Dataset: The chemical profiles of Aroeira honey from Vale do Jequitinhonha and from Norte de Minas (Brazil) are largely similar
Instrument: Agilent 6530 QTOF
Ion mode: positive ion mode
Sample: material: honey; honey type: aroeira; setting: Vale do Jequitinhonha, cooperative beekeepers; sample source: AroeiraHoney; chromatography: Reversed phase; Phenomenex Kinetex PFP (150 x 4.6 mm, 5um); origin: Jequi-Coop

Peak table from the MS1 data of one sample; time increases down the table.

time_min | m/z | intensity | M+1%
5.01 | 137.060 | 4.6e3 | -
5.01 | 109.065 | 3.0e3 | -
5.01 | 318.005 | 1.7e3 | -
5.01 | 226.046 | 1.3e3 | -
5.02 | 118.065 | 4.0e3 | -
5.02 | 103.055 | 2.7e3 | -
5.02 | 365.107 | 2.4e3 | -
5.02 | 220.029 | 2.2e3 | -
5.02 | 122.067 | 1.8e3 | -
5.02 | 114.067 | 1.4e3 | -
5.02 | 110.071 | 1.4e3 | -
5.03 | 107.049 | 3.5e3 | -
5.03 | 167.034 | 1.4e3 | -
5.03 | 204.061 | 1.3e3 | -
5.03 | 298.132 | 1.1e3 | -
5.04 | 126.968 | 1.2e3 | -
5.04 | 105.043 | 1.1e3 | -
5.04 | 122.026 | 1.1e3 | -
5.05 | 125.049 | 1.2e3 | -
5.06 | 282.134 | 4.1e3 | -
5.06 | 279.162 | 1.8e3 | -
5.06 | 216.978 | 1.2e3 | -
5.07 | 414.272 | 1.8e3 | -
5.07 | 144.102 | 1.5e3 | -
5.07 | 315.160 | 1.3e3 | -
5.09 | 148.045 | 1.1e3 | -
5.10 | 230.140 | 4.9e3 | 18
5.10 | 316.138 | 2.4e3 | -
5.10 | 122.056 | 1.3e3 | -
5.11 | 250.165 | 2.4e3 | -
5.11 | 158.996 | 1.2e3 | -
5.11 | 248.150 | 2.4e3 | -
5.11 | 180.972 | 1.3e3 | -
5.12 | 353.304 | 1.1e3 | -
5.13 | 122.096 | 2.5e3 | -
5.13 | 122.053 | 1.4e3 | -
5.14 | 122.967 | 2.1e3 | -
5.14 | 149.059 | 1.6e3 | -
5.16 | 140.954 | 2.2e3 | -
5.16 | 161.063 | 2.2e3 | -
5.16 | 124.964 | 1.2e3 | -
5.16 | 204.059 | 1.1e3 | -
5.17 | 150.112 | 1.8e3 | -
5.18 | 275.111 | 1.6e3 | -
5.19 | 258.134 | 4.5e3 | -
5.20 | 412.219 | 2.3e3 | -
5.20 | 166.960 | 1.7e3 | -
5.20 | 234.906 | 1.2e3 | -
5.21 | 265.023 | 1.3e3 | -
5.22 | 506.187 | 2.8e3 | -
5.22 | 134.893 | 2.2e3 | -
5.22 | 445.796 | 2.0e3 | -
5.22 | 110.009 | 1.5e3 | -
5.22 | 198.931 | 1.1e3 | -
5.23 | 278.149 | 1.8e3 | -
5.23 | 189.067 | 1.4e3 | -
5.23 | 143.034 | 1.1e3 | -
5.24 | 295.159 | 2.6e3 | -
5.24 | 273.184 | 1.1e3 | -
5.25 | 109.944 | 1.5e3 | -
5.26 | 154.975 | 1.2e3 | -
5.26 | 107.069 | 1.1e3 | -
5.27 | 297.240 | 1.8e3 | -
5.27 | 149.064 | 1.6e3 | -
5.27 | 315.156 | 1.3e3 | -
5.27 | 279.161 | 1.2e3 | -
5.28 | 316.995 | 1.6e3 | -
5.30 | 193.929 | 1.4e3 | -
5.31 | 152.903 | 2.8e3 | -
5.31 | 150.092 | 2.3e3 | -
5.32 | 241.155 | 3.3e3 | -
5.32 | 130.065 | 1.6e3 | -
5.32 | 141.958 | 1.4e3 | -
5.32 | 296.114 | 1.4e3 | -
5.33 | 203.082 | 1.7e3 | -
5.33 | 158.060 | 1.6e3 | -
5.33 | 175.087 | 1.5e3 | -
5.33 | 217.109 | 1.2e3 | -
5.33 | 109.100 | 1.2e3 | -
5.33 | 176.106 | 1.1e3 | -
5.36 | 142.949 | 1.2e3 | -
5.37 | 309.124 | 1.3e3 | -
5.38 | 297.239 | 1.6e3 | -
5.38 | 241.156 | 3.1e3 | -
5.38 | 207.032 | 1.3e3 | -
5.38 | 124.962 | 1.2e3 | -
5.38 | 234.908 | 1.2e3 | -
5.40 | 124.040 | 1.5e3 | -
5.40 | 338.343 | 1.3e3 | -
5.40 | 311.140 | 1.2e3 | -
5.42 | 194.119 | 1.4e3 | -
5.43 | 149.060 | 1.4e3 | -
5.43 | 214.144 | 1.3e3 | -
5.43 | 142.122 | 1.2e3 | -
5.43 | 148.040 | 1.2e3 | -
5.44 | 178.097 | 4.4e3 | -
5.44 | 237.087 | 4.0e3 | -
5.45 | 128.050 | 2.6e3 | -
5.45 | 118.065 | 1.4e3 | -
5.45 | 365.106 | 1.2e3 | -
